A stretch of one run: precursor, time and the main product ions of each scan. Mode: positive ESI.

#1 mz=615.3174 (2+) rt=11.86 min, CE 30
{"mz": [87.0442, 88.0232, 89.0598, 102.0676, 110.0363, 110.5379, 117.0910, 124.0806, 131.0703, 133.0859, 146.0938, 149.0234, 177.1122, 184.0443, 193.0496, 194.0529, 199.1254, 206.0575, 206.5593, 221.1385, 237.0759, 281.1021, 325.1284, 341.0659, 359.0758, 385.0919, 386.0952, 429.1181, 430.1217, 473.1444, 501.7785, 589.2856, 597.7988, 598.3002, 767.4646, 784.4900],
 "height": [284, 143, 999, 106, 593, 62, 69, 92, 65, 742, 55, 408, 283, 174, 937, 79, 67, 501, 83, 113, 473, 123, 65, 78, 67, 418, 60, 629, 106, 119, 73, 66, 176, 96, 64, 110]}

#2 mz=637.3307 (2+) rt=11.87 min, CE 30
{"mz": [88.0232, 89.0598, 102.0675, 110.0362, 110.5379, 117.0910, 124.0807, 131.0703, 133.0858, 146.0939, 149.0235, 155.0992, 162.0312, 177.1121, 184.0443, 193.0496, 194.0527, 199.1253, 206.0575, 206.5592, 221.1386, 237.0758, 243.1517, 281.1021, 325.1286, 341.0658, 359.0759, 385.0919, 386.0957, 429.1180, 430.1208, 473.1443, 619.8124, 620.3123, 628.8176, 828.5164],
 "height": [127, 999, 166, 589, 61, 79, 124, 74, 811, 76, 338, 53, 56, 313, 193, 679, 55, 75, 543, 111, 142, 340, 53, 112, 62, 70, 52, 339, 57, 512, 83, 127, 125, 59, 53, 84]}

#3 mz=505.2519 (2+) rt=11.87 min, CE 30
{"mz": [73.0289, 87.0442, 89.0597, 110.0362, 133.0858, 149.0234, 162.0313, 177.1121, 184.0442, 184.5459, 193.0493, 206.0574, 206.5591, 325.1274, 347.1414, 369.1543, 369.6564, 377.6679, 385.0919, 391.1671, 391.6704, 399.6810, 400.1819, 413.1802, 429.1176, 473.1438, 488.2263, 517.1719],
 "height": [51, 43, 366, 75, 196, 46, 40, 55, 270, 31, 95, 999, 174, 54, 70, 132, 45, 73, 166, 110, 38, 63, 31, 47, 89, 106, 49, 41]}

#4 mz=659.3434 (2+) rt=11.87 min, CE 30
{"mz": [102.0675, 103.0389, 110.0362, 110.5379, 117.0910, 124.0806, 131.0702, 133.0858, 146.0938, 149.0234, 155.0990, 162.0311, 177.1121, 184.0443, 193.0495, 194.0529, 199.1252, 206.0575, 206.5593, 221.1385, 237.0758, 243.1515, 265.1645, 281.1022, 325.1284, 341.0657, 359.0768, 385.0918, 386.0949, 429.1179, 430.1213, 473.1443, 517.1699, 641.8257, 650.8300, 872.5425],
 "height": [205, 58, 682, 80, 110, 150, 86, 999, 105, 354, 79, 93, 426, 245, 746, 66, 95, 673, 137, 211, 406, 64, 59, 135, 88, 77, 62, 421, 58, 651, 99, 156, 60, 125, 86, 106]}

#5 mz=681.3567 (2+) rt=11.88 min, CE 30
{"mz": [102.0675, 110.0363, 110.5379, 117.0910, 124.0806, 131.0703, 133.0859, 146.0938, 149.0235, 155.0992, 162.0314, 168.1071, 177.1122, 184.0444, 193.0496, 194.0531, 199.1253, 206.0575, 206.5591, 221.1386, 237.0759, 243.1515, 281.1022, 325.1284, 341.0659, 359.0764, 385.0918, 386.0950, 429.1181, 430.1215, 473.1443, 517.1707, 663.8384, 672.8436, 681.3551, 916.5678],
 "height": [193, 574, 75, 120, 154, 95, 999, 93, 348, 61, 68, 69, 431, 214, 658, 60, 120, 642, 124, 183, 356, 73, 120, 76, 70, 63, 402, 59, 602, 102, 178, 62, 102, 79, 66, 88]}

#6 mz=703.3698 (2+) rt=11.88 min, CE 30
{"mz": [102.0675, 110.0362, 110.5379, 113.0596, 117.0909, 124.0806, 131.0701, 133.0858, 146.0937, 149.0234, 155.0992, 162.0312, 168.1068, 177.1121, 184.0443, 193.0495, 194.0529, 199.1251, 206.0574, 206.5591, 221.1385, 237.0758, 243.1513, 281.1019, 325.1283, 341.0661, 385.0918, 386.0949, 429.1179, 430.1219, 473.1442, 517.1700, 685.8497, 694.8560, 703.3688, 960.5951],
 "height": [196, 565, 75, 67, 124, 126, 97, 999, 88, 384, 66, 77, 62, 402, 245, 678, 63, 91, 719, 151, 179, 358, 61, 130, 83, 80, 402, 63, 582, 101, 178, 72, 102, 82, 98, 79]}

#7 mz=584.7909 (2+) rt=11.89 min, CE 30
{"mz": [87.0441, 88.0232, 89.0597, 90.0630, 102.0675, 103.0390, 110.0362, 110.5378, 117.0909, 124.0806, 131.0700, 133.0858, 134.0892, 146.0936, 149.0233, 155.0989, 162.0309, 177.1120, 184.0441, 184.5456, 193.0494, 194.0530, 199.1250, 206.0574, 206.5592, 207.0624, 221.1382, 237.0757, 272.0962, 281.1019, 325.1284, 385.0915, 429.1175, 473.1451, 487.7332, 517.1690],
 "height": [287, 85, 977, 45, 198, 44, 363, 49, 65, 109, 57, 693, 42, 75, 167, 62, 110, 320, 361, 59, 297, 37, 92, 999, 200, 44, 117, 120, 38, 61, 58, 168, 113, 79, 44, 39]}

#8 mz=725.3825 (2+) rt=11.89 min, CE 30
{"mz": [102.0675, 110.0362, 110.5378, 113.0596, 117.0909, 124.0806, 131.0702, 133.0858, 146.0936, 149.0234, 155.0990, 162.0312, 177.1121, 184.0443, 193.0495, 194.0528, 199.1251, 206.0574, 206.5591, 221.1385, 237.0758, 243.1515, 281.1020, 325.1284, 341.0657, 359.0763, 385.0916, 386.0948, 429.1179, 430.1214, 473.1441, 517.1702, 707.8635, 716.8691, 725.3803, 1004.6218],
 "height": [170, 530, 64, 63, 130, 137, 92, 999, 79, 386, 59, 83, 437, 251, 690, 76, 110, 695, 156, 197, 342, 73, 128, 72, 87, 75, 451, 91, 564, 96, 187, 77, 72, 82, 106, 64]}

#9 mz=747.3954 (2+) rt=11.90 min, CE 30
{"mz": [110.0363, 110.5380, 113.0596, 117.0910, 124.0806, 131.0703, 133.0858, 146.0938, 149.0235, 155.0990, 162.0313, 175.0965, 177.1121, 184.0443, 193.0496, 199.1253, 206.0575, 206.5593, 221.1387, 229.6521, 237.0759, 243.1514, 251.6649, 281.1023, 325.1279, 341.0657, 359.0767, 385.0919, 386.0955, 429.1182, 430.1222, 473.1440, 517.1707, 729.8792, 738.8814, 747.3960],
 "height": [476, 85, 71, 145, 127, 95, 999, 87, 328, 72, 93, 66, 443, 263, 629, 104, 665, 160, 219, 67, 296, 95, 74, 123, 74, 81, 66, 430, 76, 566, 113, 206, 78, 62, 86, 149]}

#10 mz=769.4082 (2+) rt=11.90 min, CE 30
{"mz": [110.0362, 110.5380, 113.0596, 117.0910, 124.0806, 131.0701, 133.0858, 134.0892, 146.0937, 149.0234, 155.0991, 162.0310, 177.1122, 184.0443, 184.5461, 193.0495, 194.0529, 199.1252, 206.0575, 206.5592, 221.1386, 229.6520, 237.0760, 243.1514, 281.1024, 325.1280, 341.0659, 359.0763, 385.0920, 386.0956, 429.1181, 430.1220, 473.1443, 517.1702, 760.8958, 769.4124],
 "height": [449, 66, 79, 111, 130, 96, 999, 67, 79, 420, 71, 118, 429, 293, 62, 742, 90, 102, 700, 181, 216, 67, 318, 78, 117, 75, 125, 91, 477, 98, 566, 129, 210, 83, 74, 162]}

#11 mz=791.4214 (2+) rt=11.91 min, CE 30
{"mz": [110.0362, 113.0597, 117.0909, 124.0806, 131.0701, 133.0858, 146.0936, 149.0234, 155.0988, 162.0312, 175.0963, 177.1120, 184.0442, 184.5459, 193.0495, 194.0531, 199.1250, 206.0574, 206.5592, 221.1386, 237.0758, 243.1512, 251.6650, 281.1021, 325.1277, 341.0659, 359.0761, 385.0917, 386.0951, 429.1178, 430.1212, 473.1444, 517.1702, 782.9083, 783.4117, 791.4231],
 "height": [434, 78, 137, 119, 83, 999, 72, 352, 68, 114, 62, 406, 301, 67, 621, 56, 83, 823, 185, 162, 293, 59, 58, 141, 73, 106, 80, 476, 92, 495, 112, 227, 83, 80, 66, 155]}

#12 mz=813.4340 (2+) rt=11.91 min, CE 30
{"mz": [113.0596, 117.0909, 124.0806, 131.0701, 133.0858, 134.0891, 146.0936, 149.0234, 155.0990, 162.0312, 175.0965, 177.1121, 184.0442, 193.0495, 194.0533, 199.1250, 206.0574, 206.5591, 221.1385, 237.0757, 243.1511, 251.6648, 281.1019, 325.1281, 341.0662, 359.0765, 385.0917, 386.0953, 429.1179, 430.1217, 473.1444, 474.1480, 517.1696, 804.9227, 805.4215, 813.4409],
 "height": [61, 129, 116, 84, 999, 62, 66, 283, 57, 99, 62, 427, 269, 539, 63, 108, 765, 184, 189, 232, 64, 56, 117, 70, 76, 70, 461, 118, 550, 148, 249, 67, 112, 69, 69, 225]}

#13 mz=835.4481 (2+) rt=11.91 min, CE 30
{"mz": [117.0909, 124.0805, 131.0703, 133.0858, 134.0894, 146.0937, 149.0234, 162.0311, 175.0964, 177.1120, 184.0441, 184.5460, 193.0495, 194.0522, 199.1250, 206.0574, 206.5591, 221.1384, 237.0759, 243.1515, 265.1642, 281.1020, 325.1286, 341.0657, 359.0767, 369.1549, 385.0916, 386.0948, 429.1179, 430.1208, 473.1443, 474.1487, 517.1700, 826.9337, 827.4347, 835.4500],
 "height": [130, 124, 103, 999, 52, 80, 373, 118, 74, 409, 326, 59, 647, 58, 80, 808, 180, 209, 271, 55, 58, 137, 78, 98, 76, 54, 541, 103, 555, 102, 273, 54, 94, 92, 87, 314]}

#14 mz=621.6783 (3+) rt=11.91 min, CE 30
{"mz": [131.0702, 133.0858, 134.0891, 146.0937, 149.0234, 155.0989, 162.0311, 168.1069, 175.0961, 176.0755, 177.1120, 184.0442, 184.5459, 193.0495, 194.0530, 199.1251, 206.0574, 206.5591, 207.0628, 221.1385, 229.6516, 237.0757, 243.1516, 265.1645, 272.0965, 281.1022, 283.1751, 325.1284, 341.0657, 359.0757, 385.0917, 386.0948, 429.1179, 430.1220, 473.1444, 517.1699],
 "height": [42, 550, 34, 59, 252, 56, 118, 38, 39, 32, 279, 368, 81, 457, 49, 87, 999, 242, 63, 125, 32, 206, 51, 31, 31, 77, 34, 45, 48, 30, 266, 53, 232, 53, 109, 42]}

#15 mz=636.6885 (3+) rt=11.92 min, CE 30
{"mz": [133.0858, 134.0891, 146.0938, 149.0234, 155.0990, 162.0311, 168.1069, 175.0964, 177.1121, 184.0443, 184.5459, 193.0495, 194.0529, 199.1253, 206.0574, 206.5592, 207.0608, 221.1386, 229.6519, 237.0758, 243.1513, 251.6649, 265.1647, 272.0966, 281.1021, 283.1749, 325.1285, 341.0659, 359.0760, 369.1542, 385.0919, 386.0951, 429.1181, 430.1216, 473.1444, 517.1710],
 "height": [574, 36, 58, 238, 52, 132, 34, 38, 294, 330, 80, 464, 58, 92, 999, 249, 43, 159, 41, 199, 50, 36, 37, 31, 71, 34, 58, 46, 36, 39, 274, 57, 244, 55, 118, 49]}

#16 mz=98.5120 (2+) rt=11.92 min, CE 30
{"mz": [55.0525, 55.0550, 55.9350, 56.9428, 57.2274, 57.9353, 59.5807, 64.0380, 70.0656, 72.9376, 79.0545, 81.0700, 87.0040, 88.0043, 90.9477, 96.0091, 97.0094, 98.5118, 113.9636, 115.9639, 116.9719, 131.9742, 154.9902],
 "height": [66, 215, 145, 359, 63, 712, 73, 77, 96, 922, 223, 899, 999, 190, 368, 174, 163, 171, 647, 153, 207, 417, 120]}

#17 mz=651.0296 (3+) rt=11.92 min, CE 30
{"mz": [146.0937, 149.0234, 155.0990, 162.0311, 168.1069, 175.0963, 177.1121, 184.0442, 184.5459, 193.0495, 194.0530, 199.1251, 206.0574, 206.5591, 207.0606, 221.1385, 237.0758, 243.1516, 265.1643, 281.1021, 283.1751, 325.1284, 341.0656, 359.0763, 369.1544, 385.0917, 386.0948, 429.1180, 430.1211, 473.1442, 517.1704],
 "height": [55, 181, 46, 105, 42, 43, 294, 344, 67, 374, 48, 84, 999, 243, 43, 136, 175, 47, 36, 78, 39, 57, 44, 32, 39, 245, 50, 196, 51, 123, 44]}

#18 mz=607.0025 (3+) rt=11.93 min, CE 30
{"mz": [131.0701, 133.0858, 146.0937, 149.0234, 155.0990, 162.0312, 177.1121, 184.0442, 184.5460, 193.0495, 194.0527, 199.1250, 206.0574, 206.5591, 207.0607, 221.1384, 237.0759, 243.1514, 281.1019, 325.1280, 341.0659, 359.0769, 369.1543, 385.0918, 386.0950, 429.1183, 430.1212, 473.1441, 517.1703],
 "height": [39, 466, 37, 171, 44, 122, 210, 350, 61, 293, 34, 56, 999, 214, 39, 92, 121, 41, 66, 45, 34, 31, 33, 189, 45, 129, 37, 87, 38]}

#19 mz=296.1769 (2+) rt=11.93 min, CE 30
{"mz": [55.0550, 60.0814, 67.0547, 69.0703, 79.0545, 81.0701, 85.0286, 88.0393, 91.0542, 93.0699, 95.0855, 105.0699, 107.0855, 109.1013, 117.0701, 119.0856, 121.1010, 130.0864, 131.0854, 133.1011, 135.1167, 144.1020, 145.1011, 147.1167, 159.1168, 160.5966, 162.1122, 173.1325, 175.1484, 180.6123, 193.6198, 200.6278, 235.6670, 236.1693, 256.1545, 296.1774],
 "height": [56, 283, 179, 48, 135, 191, 999, 86, 129, 166, 174, 122, 82, 78, 80, 110, 71, 48, 110, 91, 51, 149, 60, 61, 56, 48, 88, 50, 67, 42, 42, 60, 134, 42, 74, 200]}

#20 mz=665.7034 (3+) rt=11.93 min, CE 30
{"mz": [146.0937, 149.0234, 155.0989, 162.0311, 168.1067, 175.0965, 177.1121, 184.0442, 184.5459, 193.0495, 194.0528, 199.1252, 206.0574, 206.5591, 207.0612, 219.0655, 221.1385, 237.0759, 243.1514, 265.1644, 272.0964, 281.1019, 283.1751, 325.1284, 341.0655, 359.0762, 369.1552, 385.0918, 386.0949, 429.1180, 430.1214, 473.1440, 474.1467, 517.1705],
 "height": [51, 155, 51, 123, 40, 47, 281, 312, 71, 336, 36, 85, 999, 268, 57, 32, 143, 153, 55, 31, 35, 77, 32, 63, 37, 34, 31, 225, 50, 185, 45, 130, 31, 51]}

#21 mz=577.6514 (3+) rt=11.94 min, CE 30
{"mz": [124.0805, 131.0700, 133.0858, 146.0938, 149.0234, 155.0988, 162.0310, 177.1121, 184.0442, 184.5457, 193.0495, 199.1252, 206.0574, 206.5591, 207.0613, 221.1384, 237.0759, 281.1016, 325.1280, 385.0916, 386.0942, 429.1180, 473.1441, 517.1696],
 "height": [50, 41, 440, 39, 115, 34, 102, 207, 302, 64, 181, 50, 999, 238, 45, 81, 66, 38, 41, 175, 38, 98, 87, 36]}

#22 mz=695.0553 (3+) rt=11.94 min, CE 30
{"mz": [146.0938, 149.0234, 155.0989, 162.0311, 168.1067, 175.0964, 177.1120, 184.0442, 184.5459, 193.0495, 194.0528, 199.1251, 206.0574, 206.5592, 207.0612, 219.0651, 221.1385, 237.0758, 243.1514, 265.1644, 272.0970, 281.1021, 283.1755, 325.1284, 341.0653, 359.0768, 369.1541, 385.0917, 386.0950, 429.1181, 430.1210, 473.1446, 474.1466, 517.1696],
 "height": [61, 174, 47, 136, 38, 47, 282, 346, 81, 387, 46, 88, 999, 238, 53, 35, 137, 179, 41, 39, 33, 95, 34, 71, 49, 37, 42, 273, 63, 207, 53, 131, 32, 51]}

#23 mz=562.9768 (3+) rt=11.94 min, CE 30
{"mz": [124.0805, 133.0858, 149.0234, 155.0990, 162.0312, 177.1120, 184.0442, 184.5460, 193.0494, 199.1255, 206.0574, 206.5592, 207.0606, 221.1385, 237.0755, 272.0968, 281.1020, 325.1283, 369.1539, 385.0917, 386.0948, 429.1179, 473.1448, 517.1693],
 "height": [39, 399, 123, 34, 109, 178, 315, 61, 185, 50, 999, 235, 45, 66, 64, 32, 44, 39, 30, 175, 49, 98, 87, 36]}

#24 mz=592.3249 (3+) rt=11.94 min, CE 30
{"mz": [124.0806, 131.0703, 133.0858, 146.0937, 149.0234, 155.0990, 162.0312, 175.0966, 177.1120, 184.0442, 184.5459, 193.0495, 199.1254, 206.0574, 206.5592, 207.0605, 221.1385, 237.0758, 243.1513, 272.0967, 281.1017, 325.1278, 369.1543, 385.0917, 386.0952, 429.1175, 473.1446, 517.1694],
 "height": [51, 38, 451, 45, 127, 38, 115, 31, 222, 336, 74, 224, 54, 999, 234, 42, 98, 75, 33, 40, 47, 44, 32, 181, 32, 101, 83, 36]}

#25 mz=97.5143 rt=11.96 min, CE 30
{"mz": [55.0550, 55.9350, 56.9428, 57.9353, 70.0655, 72.9375, 79.0550, 86.0061, 87.0041, 90.9477, 96.0095],
 "height": [120, 503, 559, 88, 148, 999, 68, 95, 869, 400, 79]}

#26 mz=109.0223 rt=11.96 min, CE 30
{"mz": [61.6737, 74.7748, 82.2697, 97.4248],
 "height": [146, 146, 185, 999]}

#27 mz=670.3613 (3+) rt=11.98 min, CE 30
{"mz": [146.0939, 149.0235, 155.0991, 162.0313, 162.5331, 168.1070, 175.0964, 176.0755, 177.1122, 184.0444, 184.5460, 190.1198, 193.0497, 194.0531, 198.0886, 199.1252, 206.0576, 206.5594, 207.0637, 219.0651, 221.1387, 237.0761, 243.1517, 265.1648, 272.0978, 281.1023, 283.1757, 302.0783, 325.1285, 369.1550, 385.0923, 386.0952, 429.1189, 430.1189, 473.1446, 517.1701],
 "height": [87, 217, 65, 147, 38, 68, 57, 50, 405, 360, 75, 40, 433, 40, 36, 111, 999, 236, 73, 48, 186, 219, 60, 44, 39, 150, 45, 34, 98, 54, 199, 47, 132, 32, 103, 38]}

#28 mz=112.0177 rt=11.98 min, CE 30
{"mz": [50.0477, 60.7061, 65.6076, 68.5852, 68.5891, 97.4234],
 "height": [397, 416, 403, 915, 883, 999]}

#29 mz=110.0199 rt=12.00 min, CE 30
{"mz": [53.2216, 53.8233, 55.1183, 65.4154, 65.6743, 88.9793, 89.7487],
 "height": [946, 875, 873, 999, 940, 990, 854]}

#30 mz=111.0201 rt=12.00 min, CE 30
{"mz": [72.3732, 97.4253],
 "height": [173, 999]}

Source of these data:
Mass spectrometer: Thermo Scientific Q Exactive Plus
